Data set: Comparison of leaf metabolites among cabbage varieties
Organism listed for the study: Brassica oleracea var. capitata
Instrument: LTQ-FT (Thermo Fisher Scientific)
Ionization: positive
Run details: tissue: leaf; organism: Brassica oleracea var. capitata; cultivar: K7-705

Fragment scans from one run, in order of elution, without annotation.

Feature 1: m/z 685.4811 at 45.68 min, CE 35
225.2675 / 15.9, 302.9375 / 5.3, 317.2854 / 80.1, 372.7479 / 13.5, 373.4201 / 12.8
476.4126 / 13.4, 501.6105 / 10.2, 513.4211 / 42.5, 516.0858 / 27.0, 524.1945 / 10.8
544.5058 / 23.8, 572.1503 / 7.1, 573.3929 / 26.4, 581.4783 / 7.9, 587.3979 / 100.0
605.7015 / 41.2, 610.2085 / 19.9, 621.1276 / 30.9, 628.5021 / 42.6, 658.5929 / 57.9
666.8631 / 8.9

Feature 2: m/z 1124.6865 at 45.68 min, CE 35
864.5508 / 2.6, 994.5510 / 3.4, 995.6646 / 8.2, 1038.7455 / 5.7, 1065.7705 / 47.1
1066.6311 / 100.0, 1067.5377 / 2.9, 1096.6318 / 4.1, 1105.6704 / 8.8, 1106.6121 / 28.4

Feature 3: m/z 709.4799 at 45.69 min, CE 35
385.7303 / 2.3, 471.3711 / 2.4, 523.3807 / 3.0, 575.6119 / 2.1, 578.5281 / 2.0
596.8749 / 32.5, 597.5742 / 100.0, 611.3863 / 8.1, 691.0288 / 4.9

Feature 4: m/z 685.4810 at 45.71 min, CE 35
275.2944 / 20.1, 293.2498 / 7.0, 317.3693 / 5.0, 322.2172 / 24.0, 373.2925 / 13.0
415.0908 / 22.2, 465.4902 / 34.8, 472.3834 / 27.6, 487.8843 / 17.4, 517.5815 / 15.6
524.1724 / 20.3, 555.3518 / 15.9, 564.5078 / 31.2, 573.3741 / 47.4, 587.4684 / 100.0
591.3620 / 57.0, 605.8047 / 42.9, 617.9003 / 38.1, 626.3950 / 5.9, 627.2452 / 13.8
647.3708 / 7.8, 659.1256 / 14.5, 666.7297 / 22.6, 667.8589 / 11.1

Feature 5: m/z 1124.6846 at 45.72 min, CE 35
994.5590 / 4.3, 995.6255 / 6.9, 1038.6902 / 3.7, 1065.5765 / 55.8, 1066.5737 / 100.0
1067.5293 / 2.5, 1095.6598 / 2.5, 1096.6289 / 3.9, 1105.6523 / 11.9, 1106.6274 / 27.4

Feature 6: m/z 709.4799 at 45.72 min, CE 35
575.2625 / 2.9, 596.9431 / 8.8, 597.5598 / 100.0, 611.5931 / 3.0, 691.2651 / 4.8

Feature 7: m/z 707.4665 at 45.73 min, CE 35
269.9637 / 2.3, 305.1302 / 2.2, 326.9476 / 2.2, 428.1657 / 3.6, 433.3748 / 4.7
451.2353 / 2.9, 482.3436 / 4.0, 499.3955 / 2.2, 503.7761 / 2.2, 521.4927 / 7.7
539.5840 / 12.4, 541.5253 / 3.5, 552.9940 / 3.0, 573.3750 / 4.8, 595.5624 / 100.0
609.3297 / 12.0, 613.5189 / 12.6, 627.4398 / 4.1, 689.6196 / 3.5

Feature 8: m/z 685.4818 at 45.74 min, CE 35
203.1869 / 18.7, 252.1488 / 19.7, 261.2594 / 22.7, 392.3026 / 18.9, 427.3973 / 73.4
429.8244 / 70.9, 441.0901 / 30.0, 469.4384 / 50.2, 571.3729 / 78.7, 573.4473 / 68.8
582.9068 / 34.8, 587.1434 / 89.6, 587.7626 / 53.1, 629.5812 / 25.8, 653.2143 / 36.6
657.8301 / 21.7, 667.6058 / 100.0

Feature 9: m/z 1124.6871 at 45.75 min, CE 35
994.7751 / 2.7, 995.6082 / 6.0, 1038.6423 / 3.2, 1065.6687 / 23.8, 1066.6479 / 100.0
1067.5563 / 2.1, 1096.6217 / 3.7, 1105.8022 / 7.9, 1106.6323 / 20.9

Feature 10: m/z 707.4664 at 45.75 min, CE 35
241.1539 / 2.7, 310.1821 / 3.1, 313.3114 / 5.4, 327.3475 / 5.0, 329.1204 / 2.5
391.4753 / 3.1, 395.3533 / 2.4, 447.0162 / 3.5, 451.3047 / 2.3, 455.0666 / 3.3
471.5438 / 2.8, 519.4519 / 2.2, 521.4028 / 5.3, 577.7350 / 4.1, 595.4512 / 100.0
609.3450 / 11.4, 613.5600 / 3.0, 625.5238 / 2.4, 627.5733 / 3.2, 689.4976 / 6.4

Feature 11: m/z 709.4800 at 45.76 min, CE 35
397.1263 / 4.2, 428.9861 / 3.8, 471.2910 / 4.5, 575.4350 / 6.0, 579.4968 / 2.4
581.4337 / 2.0, 595.4722 / 3.8, 596.9510 / 30.8, 597.5632 / 100.0, 611.4999 / 9.3
615.3459 / 5.2, 619.3206 / 2.5, 638.4759 / 6.2, 639.6115 / 2.8, 691.3998 / 3.7

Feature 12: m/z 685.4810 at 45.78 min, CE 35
275.2528 / 4.7, 281.2338 / 8.2, 313.3873 / 16.9, 331.2911 / 15.0, 337.1772 / 7.4
357.3980 / 8.6, 373.3572 / 20.6, 373.9911 / 5.5, 405.3173 / 10.4, 421.3127 / 19.3
426.4084 / 4.4, 428.4456 / 11.9, 447.1818 / 23.7, 473.5336 / 5.5, 479.5289 / 16.1
531.0716 / 31.3, 540.5427 / 4.0, 569.4091 / 20.3, 573.4574 / 100.0, 587.5363 / 69.6
601.2272 / 7.8, 605.4866 / 40.0, 643.3003 / 4.7, 667.4241 / 23.2

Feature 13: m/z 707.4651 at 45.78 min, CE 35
503.4415 / 4.0, 573.4169 / 2.8, 577.5530 / 3.1, 595.5479 / 100.0, 609.3954 / 2.3
613.5088 / 6.9

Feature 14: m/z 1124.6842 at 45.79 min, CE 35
864.5192 / 2.2, 994.5635 / 4.6, 995.5763 / 7.7, 1037.6731 / 3.1, 1038.6295 / 3.8
1065.6388 / 54.3, 1066.6110 / 100.0, 1067.5576 / 2.6, 1095.7261 / 2.9, 1096.7626 / 4.0
1105.6733 / 12.6, 1106.6188 / 26.2

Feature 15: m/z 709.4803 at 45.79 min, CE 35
303.2618 / 5.3, 313.3470 / 2.4, 327.3091 / 4.7, 348.0898 / 2.2, 453.1651 / 20.8
470.1407 / 5.0, 471.2802 / 5.0, 483.4022 / 3.7, 499.0247 / 3.5, 536.1870 / 5.7
541.4759 / 3.9, 572.5200 / 2.4, 575.6785 / 7.1, 579.5870 / 3.5, 591.8399 / 4.9
595.5916 / 8.2, 596.6867 / 27.4, 597.5490 / 100.0, 602.4023 / 2.1, 611.6452 / 16.4
629.5136 / 2.8, 638.2394 / 5.3, 641.2126 / 3.0, 691.3344 / 17.9

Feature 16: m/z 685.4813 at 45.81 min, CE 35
259.2426 / 17.1, 275.2318 / 12.7, 278.7867 / 8.8, 419.1557 / 25.8, 425.4498 / 6.6
429.2646 / 21.4, 433.2457 / 8.5, 471.7740 / 12.3, 474.2654 / 18.0, 478.1475 / 34.2
569.0404 / 8.3, 572.0923 / 5.8, 573.4222 / 100.0, 585.1251 / 13.7, 587.3216 / 55.9
605.4695 / 21.1, 626.5695 / 5.8, 642.5527 / 11.3, 666.4998 / 12.8, 667.3926 / 66.2

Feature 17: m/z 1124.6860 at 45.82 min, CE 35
863.4550 / 2.0, 864.5625 / 2.2, 994.5688 / 7.1, 995.6064 / 7.4, 1037.6664 / 3.0
1038.6898 / 3.7, 1065.6807 / 90.2, 1066.6578 / 100.0, 1095.5820 / 2.7, 1096.6440 / 3.4
1105.6547 / 19.9, 1106.6195 / 24.1

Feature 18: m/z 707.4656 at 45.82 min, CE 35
411.3864 / 2.0, 429.4006 / 2.4, 503.3975 / 2.1, 573.4514 / 2.0, 577.5206 / 6.6
595.4046 / 100.0, 596.0419 / 2.1, 609.4108 / 3.6, 613.4653 / 5.0, 689.4706 / 3.6

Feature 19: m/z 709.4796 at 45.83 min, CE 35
579.4914 / 2.5, 597.4726 / 100.0, 611.3537 / 3.2, 691.5802 / 2.3

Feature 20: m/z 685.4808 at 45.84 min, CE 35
223.0488 / 8.3, 232.9294 / 12.6, 253.2371 / 4.1, 317.3876 / 7.4, 319.2205 / 8.2
335.3640 / 7.4, 361.1061 / 9.5, 414.2231 / 7.4, 425.3359 / 10.1, 428.9294 / 10.7
465.5146 / 4.1, 479.2081 / 8.9, 508.6964 / 2.9, 525.4426 / 11.9, 573.4815 / 17.2
575.4625 / 8.6, 587.4420 / 100.0, 591.8017 / 6.7, 605.6219 / 49.7, 621.2655 / 19.3
638.5807 / 12.5, 667.8605 / 14.0

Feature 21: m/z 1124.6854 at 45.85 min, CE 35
994.5543 / 5.8, 995.5963 / 7.6, 1037.6167 / 2.7, 1038.6248 / 3.8, 1065.6431 / 75.6
1066.5957 / 100.0, 1067.5732 / 2.2, 1095.6379 / 2.7, 1096.6216 / 4.0, 1105.6067 / 17.6
1106.6113 / 26.2

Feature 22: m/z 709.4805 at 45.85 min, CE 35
397.3425 / 2.5, 429.1022 / 2.5, 595.5295 / 2.7, 597.5300 / 100.0, 611.3763 / 9.8
629.6949 / 2.3, 691.5224 / 3.7

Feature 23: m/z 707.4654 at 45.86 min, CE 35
451.2701 / 4.3, 483.2775 / 2.2, 573.3923 / 2.6, 595.5473 / 100.0, 609.3187 / 8.4
613.3746 / 5.9, 689.4910 / 5.6

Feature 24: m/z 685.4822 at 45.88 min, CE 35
275.0469 / 19.8, 292.1377 / 7.7, 341.1976 / 3.6, 359.0337 / 13.1, 389.2255 / 13.2
397.3800 / 11.8, 428.2178 / 9.1, 467.4192 / 6.7, 471.3367 / 6.3, 501.0950 / 9.4
518.8459 / 12.2, 523.6191 / 10.7, 573.3451 / 75.4, 582.3652 / 12.5, 587.4658 / 100.0
605.5742 / 27.7, 626.1839 / 14.4, 667.3736 / 27.7

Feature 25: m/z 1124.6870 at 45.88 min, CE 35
994.5609 / 3.9, 995.5645 / 8.1, 1037.8044 / 2.6, 1038.6633 / 3.8, 1065.6310 / 53.5
1066.5956 / 100.0, 1096.5985 / 3.6, 1105.5933 / 10.0, 1106.5796 / 26.7

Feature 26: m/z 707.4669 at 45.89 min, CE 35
269.3104 / 2.1, 439.4520 / 3.6, 499.2476 / 3.4, 503.4680 / 3.5, 521.4836 / 4.0
539.4482 / 2.2, 540.5668 / 2.9, 543.1970 / 2.6, 553.4747 / 2.1, 567.5944 / 2.3
573.0926 / 5.8, 594.4326 / 3.1, 595.4788 / 100.0, 609.5357 / 8.7, 613.3830 / 14.2
671.2844 / 3.9, 690.0674 / 3.9

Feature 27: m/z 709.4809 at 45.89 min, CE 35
299.1052 / 2.2, 429.2957 / 2.7, 453.2908 / 2.1, 457.5251 / 2.1, 461.3949 / 3.5
500.4580 / 5.5, 523.6087 / 3.2, 527.3338 / 4.1, 541.7151 / 2.1, 569.5997 / 3.4
575.5256 / 3.3, 593.6276 / 2.9, 595.4622 / 3.8, 596.9803 / 32.3, 597.6660 / 100.0
611.4272 / 17.8, 615.0666 / 2.1, 677.6605 / 2.6, 691.4858 / 6.3

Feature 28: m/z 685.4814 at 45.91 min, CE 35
205.1752 / 15.1, 215.2397 / 20.0, 257.2090 / 6.4, 261.1923 / 20.0, 308.9128 / 30.4
317.3180 / 10.7, 341.2214 / 21.9, 342.0052 / 9.0, 373.2328 / 17.1, 397.3687 / 49.3
405.3977 / 10.2, 415.3449 / 9.0, 428.9871 / 24.9, 446.1533 / 20.7, 473.1207 / 13.8
511.2877 / 45.6, 569.5917 / 41.2, 573.3116 / 100.0, 587.5875 / 87.4, 591.4091 / 25.5
605.4772 / 53.9, 625.5628 / 64.0, 626.3107 / 29.3, 627.2983 / 58.1, 642.6920 / 31.7
657.1536 / 21.8, 657.9738 / 12.5, 667.7068 / 35.6, 668.5002 / 59.7, 670.4801 / 17.6

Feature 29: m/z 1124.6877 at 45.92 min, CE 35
863.5792 / 3.2, 994.5667 / 6.4, 995.6779 / 6.7, 1037.7124 / 3.0, 1038.6533 / 3.6
1065.6643 / 77.4, 1066.6244 / 100.0, 1095.7214 / 2.8, 1096.7378 / 4.0, 1105.6198 / 17.3
1106.6177 / 23.9

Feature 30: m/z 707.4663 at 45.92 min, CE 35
439.3422 / 3.5, 459.5243 / 2.2, 482.4968 / 2.8, 521.6406 / 2.3, 531.7960 / 2.2
539.6127 / 3.3, 545.0659 / 2.7, 577.5264 / 3.4, 595.4715 / 100.0, 609.3846 / 5.8
613.5340 / 6.8, 633.4533 / 2.6, 679.4636 / 2.4, 689.0049 / 2.2
